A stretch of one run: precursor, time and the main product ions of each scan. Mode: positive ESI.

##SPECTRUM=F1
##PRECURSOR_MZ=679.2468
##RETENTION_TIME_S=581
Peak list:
173.1197,6 / 224.9438,5 / 240.1603,5 / 251.1231,6 / 254.2227,6 /
275.1646,7 / 275.2120,8 / 282.1165,5 / 282.1888,7 / 283.2548,11 /
293.1781,6 / 334.2070,5 / 337.1010,61 / 338.1190,18 / 365.1367,100 /
366.1370,23 / 367.1284,8 / 675.5619,6 / 676.5116,11 / 677.4862,6 /
677.5246,16 / 677.5664,6
//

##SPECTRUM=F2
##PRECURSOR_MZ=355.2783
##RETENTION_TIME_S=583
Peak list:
239.1442,77 / 243.2199,54 / 279.2520,100 / 337.2799,27 / 353.2527,65
//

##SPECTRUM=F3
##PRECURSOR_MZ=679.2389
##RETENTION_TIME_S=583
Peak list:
133.0925,5 / 195.1175,5 / 195.1774,5 / 262.7641,4 / 264.2733,8 /
283.2599,12 / 337.0219,5 / 337.1061,45 / 338.1016,12 / 355.2720,6 /
365.0830,15 / 365.1328,100 / 366.1478,17 / 367.1158,5 / 369.2393,6 /
401.2438,8 / 619.4077,6 / 629.4143,6 / 659.5739,6 / 663.4643,9 /
677.5182,9 / 677.6404,8
//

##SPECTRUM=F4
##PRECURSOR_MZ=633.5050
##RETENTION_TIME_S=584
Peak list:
99.0823,6 / 252.2321,5 / 261.1831,4 / 284.2557,5 / 291.1547,6 /
294.2104,5 / 297.2448,5 / 323.2900,4 / 335.2291,5 / 337.1099,5 /
337.2478,6 / 337.2735,10 / 339.2742,9 / 340.2944,5 / 353.2626,6 /
355.2966,9 / 377.2504,5 / 378.2609,8 / 618.5219,5 / 631.4028,5 /
631.4899,16 / 633.5062,100
//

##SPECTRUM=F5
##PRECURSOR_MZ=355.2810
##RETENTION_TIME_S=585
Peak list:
279.2300,27 / 337.2841,21 / 353.1727,17 / 353.2107,27 / 353.2707,26 /
355.2799,100
//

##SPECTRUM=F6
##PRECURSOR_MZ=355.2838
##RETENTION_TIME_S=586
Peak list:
183.1410,15 / 233.2321,16 / 251.9093,5 / 252.1805,10 / 282.1902,14 /
353.2531,17 / 355.2835,100
//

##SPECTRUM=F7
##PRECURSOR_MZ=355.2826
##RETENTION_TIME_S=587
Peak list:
83.0645,30 / 122.1098,100 / 212.1733,77 / 255.1717,84 / 314.9802,64 /
337.2266,81
//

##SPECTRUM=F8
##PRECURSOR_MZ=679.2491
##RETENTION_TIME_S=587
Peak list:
243.1028,4 / 265.2391,4 / 281.1398,4 / 293.1958,4 / 297.1920,4 /
306.2151,5 / 323.2865,4 / 336.2174,6 / 337.0583,7 / 337.1021,32 /
337.9941,4 / 338.1156,5 / 365.1338,100 / 366.1025,10 / 366.1362,19 /
367.1696,4 / 412.3066,4 / 478.3625,4 / 676.5017,4 / 676.5790,5 /
677.4870,8 / 677.5227,6
//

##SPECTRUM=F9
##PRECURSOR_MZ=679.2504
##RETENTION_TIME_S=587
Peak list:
193.1572,5 / 224.1929,4 / 236.1954,6 / 247.2548,4 / 256.2206,5 /
265.2473,5 / 283.2203,5 / 283.2547,7 / 323.2917,4 / 337.0699,9 /
337.1097,38 / 338.0859,7 / 338.1011,9 / 365.0162,5 / 365.0664,3 /
365.1366,100 / 366.1518,18 / 367.1587,5 / 399.2474,5 / 477.3167,4 /
676.5657,8 / 677.5312,9
//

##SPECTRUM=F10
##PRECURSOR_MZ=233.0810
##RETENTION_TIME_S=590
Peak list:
190.9065,9 / 233.0780,100
//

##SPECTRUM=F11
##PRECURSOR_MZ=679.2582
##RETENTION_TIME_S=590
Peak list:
133.0977,5 / 161.1016,3 / 234.1522,3 / 261.2254,3 / 283.2679,3 /
295.1982,5 / 297.2426,3 / 319.2803,4 / 321.2420,3 / 337.0281,2 /
337.1066,45 / 338.0968,8 / 338.1188,9 / 364.2837,3 / 365.1368,100 /
366.1427,11 / 367.1566,5 / 430.3574,3 / 435.3068,5 / 477.3484,3 /
677.5247,9 / 677.5935,3
//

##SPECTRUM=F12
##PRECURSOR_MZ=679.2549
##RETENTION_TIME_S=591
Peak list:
123.1129,4 / 209.1571,4 / 321.1924,3 / 335.2504,3 / 337.0020,4 /
337.1029,41 / 337.1782,3 / 338.0782,4 / 338.1112,11 / 364.1700,3 /
365.0089,3 / 365.1363,100 / 366.0967,5 / 366.1341,23 / 367.1432,3 /
367.3408,3 / 471.3542,3 / 475.3446,3 / 531.4214,3 / 547.3184,3 /
677.4003,4 / 677.5372,5
//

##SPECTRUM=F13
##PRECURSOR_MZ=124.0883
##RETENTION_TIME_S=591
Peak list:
107.0579,7 / 124.0880,100
//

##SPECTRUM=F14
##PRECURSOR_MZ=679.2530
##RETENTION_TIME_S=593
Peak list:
115.0353,3 / 157.1182,3 / 241.1872,4 / 277.8909,3 / 283.2549,2 /
323.3004,2 / 337.0984,47 / 338.1025,8 / 339.1055,8 / 348.2959,3 /
365.0297,5 / 365.0597,6 / 365.1370,100 / 366.0599,3 / 366.1346,22 /
367.1389,4 / 496.8224,3 / 638.3880,3 / 662.5380,3 / 677.3759,3 /
677.5135,4 / 677.5755,5
//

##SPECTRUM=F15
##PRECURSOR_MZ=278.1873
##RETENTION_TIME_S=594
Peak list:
91.0288,12 / 91.0561,28 / 233.1333,17 / 278.1881,100
//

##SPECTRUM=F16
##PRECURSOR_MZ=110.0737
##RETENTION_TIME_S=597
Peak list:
78.0049,94 / 87.0099,55 / 90.9434,43 / 91.9386,65 / 92.9059,72 /
97.0137,41 / 98.9505,34 / 99.0058,100 / 102.9571,47 / 106.0192,64
//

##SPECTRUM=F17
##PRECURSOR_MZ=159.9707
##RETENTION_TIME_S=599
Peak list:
95.0861,13 / 101.0014,19 / 105.0318,17 / 113.9524,22 / 116.9762,19 /
128.9551,14 / 141.9665,21 / 142.0909,16 / 148.9481,30 / 148.9647,31 /
159.9740,100
//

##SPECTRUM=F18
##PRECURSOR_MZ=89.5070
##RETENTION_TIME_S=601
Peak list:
77.9816,6 / 78.0028,8 / 87.0046,100 / 87.1106,3 / 88.0068,7
//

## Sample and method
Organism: Homo sapiens
MS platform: maXis
Extract: 80% methanol
Clinical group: deceased
Material: skin swab
Treatment: decomposition of donor body outdoors
Method: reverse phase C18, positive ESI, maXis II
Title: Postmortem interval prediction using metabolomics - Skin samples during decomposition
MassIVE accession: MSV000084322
